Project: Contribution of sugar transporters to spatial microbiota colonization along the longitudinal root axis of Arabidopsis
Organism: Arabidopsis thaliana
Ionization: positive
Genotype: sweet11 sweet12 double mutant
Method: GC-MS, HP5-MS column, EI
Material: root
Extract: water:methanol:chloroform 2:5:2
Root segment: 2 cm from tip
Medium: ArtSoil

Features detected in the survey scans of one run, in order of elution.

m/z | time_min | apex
215.0 | 10.92 | 1.1e3
305.1 | 10.92 | 8.7e3
99.0 | 10.92 | 4.7e3
132.0 | 10.92 | 3.9e3
260.0 | 10.92 | 3.3e3
105.0 | 10.92 | 2.1e3
159.0 | 10.92 | 1.5e3
86.0 | 10.92 | 1.4e3
157.0 | 10.92 | 1.4e3
104.0 | 10.92 | 1.4e3
259.0 | 10.92 | 1.4e3
208.0 | 10.92 | 1.3e3
161.0 | 10.92 | 1.2e3
268.0 | 10.92 | 1.1e3
129.0 | 10.92 | 6.6e3
135.0 | 10.92 | 6.2e3
203.0 | 10.92 | 5.8e3
173.0 | 10.92 | 4.0e3
204.0 | 10.92 | 3.9e3
61.0 | 10.92 | 3.2e3
113.1 | 10.92 | 2.8e3
151.0 | 10.92 | 2.8e3
194.0 | 10.92 | 1.1e3
89.0 | 10.92 | 1.1e3
116.0 | 10.93 | 6.4e3
207.0 | 10.93 | 4.8e3
115.0 | 10.93 | 3.7e3
205.0 | 10.93 | 3.2e3
163.0 | 10.93 | 2.3e3
350.1 | 10.93 | 2.1e3
291.0 | 10.93 | 1.9e3
86.9 | 10.93 | 1.7e3
231.0 | 10.93 | 1.6e3
237.0 | 10.93 | 1.2e3
112.0 | 10.93 | 1.1e3
68.0 | 10.93 | 1.3e3
184.9 | 10.93 | 1.1e3
155.9 | 10.93 | 1.1e3
174.0 | 10.93 | 1.1e3
293.0 | 10.93 | 1.2e3
84.0 | 10.94 | 2.2e3
137.0 | 10.95 | 1.1e3
209.0 | 10.96 | 1.8e3
243.0 | 10.96 | 1.8e3
81.0 | 10.99 | 1.5e3
95.0 | 10.99 | 1.2e3
97.1 | 10.99 | 5.1e3
99.1 | 10.99 | 3.9e3
123.1 | 10.99 | 2.5e3
67.0 | 10.99 | 2.4e3
109.0 | 10.99 | 2.0e3
98.0 | 10.99 | 1.6e3
83.0 | 10.99 | 1.6e3
179.0 | 10.99 | 1.2e3
101.0 | 11.02 | 5.7e3
146.0 | 11.02 | 3.4e3
86.0 | 11.02 | 2.8e3
88.0 | 11.02 | 2.4e3
89.0 | 11.02 | 1.5e3
200.1 | 11.02 | 1.8e3
102.0 | 11.02 | 1.6e3
115.0 | 11.03 | 7.4e3
103.0 | 11.03 | 7.2e3
161.1 | 11.03 | 6.8e3
100.1 | 11.03 | 6.7e3
128.0 | 11.03 | 4.6e3
201.0 | 11.03 | 1.3e3
159.0 | 11.03 | 1.1e3
243.1 | 11.03 | 7.8e3
145.0 | 11.03 | 2.2e3
191.0 | 11.03 | 1.6e3
111.0 | 11.03 | 2.3e3
141.0 | 11.03 | 1.7e3
227.1 | 11.04 | 1.9e3
340.9 | 11.06 | 1.3e3
221.0 | 11.06 | 3.1e3
142.1 | 11.06 | 2.1e3
204.1 | 11.07 | 1.3e3
281.0 | 11.10 | 1.2e3
124.0 | 11.10 | 1.1e3
101.0 | 11.10 | 2.2e3
132.0 | 11.11 | 6.9e3
95.1 | 11.11 | 5.0e3
116.0 | 11.11 | 3.9e3
185.0 | 11.11 | 2.9e3
115.0 | 11.11 | 2.7e3
81.0 | 11.11 | 2.5e3
67.0 | 11.11 | 2.4e3
228.1 | 11.11 | 2.0e3
227.1 | 11.11 | 1.8e3
142.1 | 11.11 | 1.7e3
169.0 | 11.11 | 1.3e3
96.1 | 11.11 | 7.9e3
113.1 | 11.11 | 6.7e3
201.1 | 11.11 | 6.5e3
173.1 | 11.11 | 6.0e3
70.0 | 11.11 | 4.8e3
71.1 | 11.11 | 4.3e3
87.0 | 11.11 | 4.2e3
128.1 | 11.11 | 3.3e3
146.1 | 11.11 | 2.4e3
199.0 | 11.11 | 1.8e3
88.0 | 11.11 | 1.4e3
106.0 | 11.11 | 1.1e3
72.1 | 11.11 | 6.9e3
214.1 | 11.11 | 5.9e3
121.0 | 11.11 | 4.9e3
137.1 | 11.11 | 2.9e3
172.0 | 11.11 | 2.9e3
61.0 | 11.11 | 2.8e3
93.0 | 11.11 | 2.5e3
171.1 | 11.11 | 2.5e3
89.0 | 11.11 | 2.0e3
68.1 | 11.11 | 1.4e3
187.0 | 11.11 | 1.2e3
207.9 | 11.12 | 1.6e3
198.0 | 11.12 | 1.1e3
244.1 | 11.12 | 1.9e3
146.0 | 11.14 | 1.6e3
174.0 | 11.15 | 2.1e3
369.1 | 11.16 | 2.9e3
349.1 | 11.16 | 3.0e3
267.0 | 11.16 | 1.8e3
205.0 | 11.17 | 1.2e3
221.0 | 11.18 | 1.7e3
114.0 | 11.20 | 2.1e3
170.0 | 11.20 | 1.1e3
208.0 | 11.23 | 1.9e3
250.0 | 11.23 | 1.7e3
128.0 | 11.23 | 8.1e3
348.1 | 11.23 | 2.3e3
223.0 | 11.23 | 1.2e3
317.1 | 11.23 | 1.1e3
160.0 | 11.24 | 3.2e3
293.1 | 11.24 | 2.9e3
142.0 | 11.24 | 7.0e3
70.0 | 11.24 | 6.3e3
245.0 | 11.24 | 5.3e3
349.2 | 11.24 | 4.7e3
205.0 | 11.24 | 3.4e3
143.0 | 11.24 | 3.2e3
116.0 | 11.24 | 2.9e3
262.1 | 11.24 | 1.6e3
199.9 | 11.24 | 1.3e3
294.0 | 11.24 | 1.3e3
103.9 | 11.24 | 1.1e3
189.1 | 11.25 | 9.7e3
334.1 | 11.25 | 9.3e3
292.1 | 11.25 | 8.4e3
163.0 | 11.25 | 7.3e3
190.1 | 11.25 | 5.6e3
103.0 | 11.25 | 5.5e3
132.0 | 11.25 | 5.3e3
115.0 | 11.25 | 4.8e3
172.1 | 11.25 | 4.6e3
221.1 | 11.25 | 4.4e3
244.1 | 11.25 | 4.2e3
191.0 | 11.25 | 2.9e3
144.0 | 11.25 | 2.4e3
206.0 | 11.25 | 1.5e3
246.0 | 11.25 | 1.7e3
215.0 | 11.25 | 1.5e3
99.0 | 11.25 | 2.8e3
161.0 | 11.25 | 1.1e3
129.0 | 11.26 | 3.5e3
98.0 | 11.26 | 2.6e3
214.0 | 11.26 | 4.5e3
67.0 | 11.26 | 2.6e3
121.5 | 11.26 | 9.7e3
72.1 | 11.26 | 9.0e3
112.1 | 11.26 | 3.4e3
93.6 | 11.26 | 2.6e3
141.0 | 11.26 | 2.5e3
140.1 | 11.27 | 7.9e3
273.1 | 11.27 | 2.8e3
83.1 | 11.27 | 2.7e3
113.0 | 11.27 | 2.4e3
82.0 | 11.27 | 1.9e3
170.0 | 11.27 | 1.8e3
229.0 | 11.27 | 1.6e3
154.1 | 11.27 | 4.8e3
228.1 | 11.27 | 3.4e3
107.8 | 11.27 | 1.8e3
274.0 | 11.27 | 1.4e3
138.9 | 11.27 | 1.1e3
96.1 | 11.27 | 4.9e3
85.0 | 11.27 | 4.2e3
238.0 | 11.27 | 1.7e3
283.1 | 11.27 | 1.6e3
81.0 | 11.27 | 1.5e3
61.0 | 11.28 | 5.4e3
222.0 | 11.28 | 1.3e3
171.0 | 11.28 | 2.6e3
237.1 | 11.28 | 2.6e3
94.0 | 11.28 | 1.5e3
254.0 | 11.28 | 1.2e3
124.0 | 11.28 | 1.1e3
186.0 | 11.28 | 6.4e3
276.1 | 11.28 | 6.4e3
201.0 | 11.28 | 1.9e3
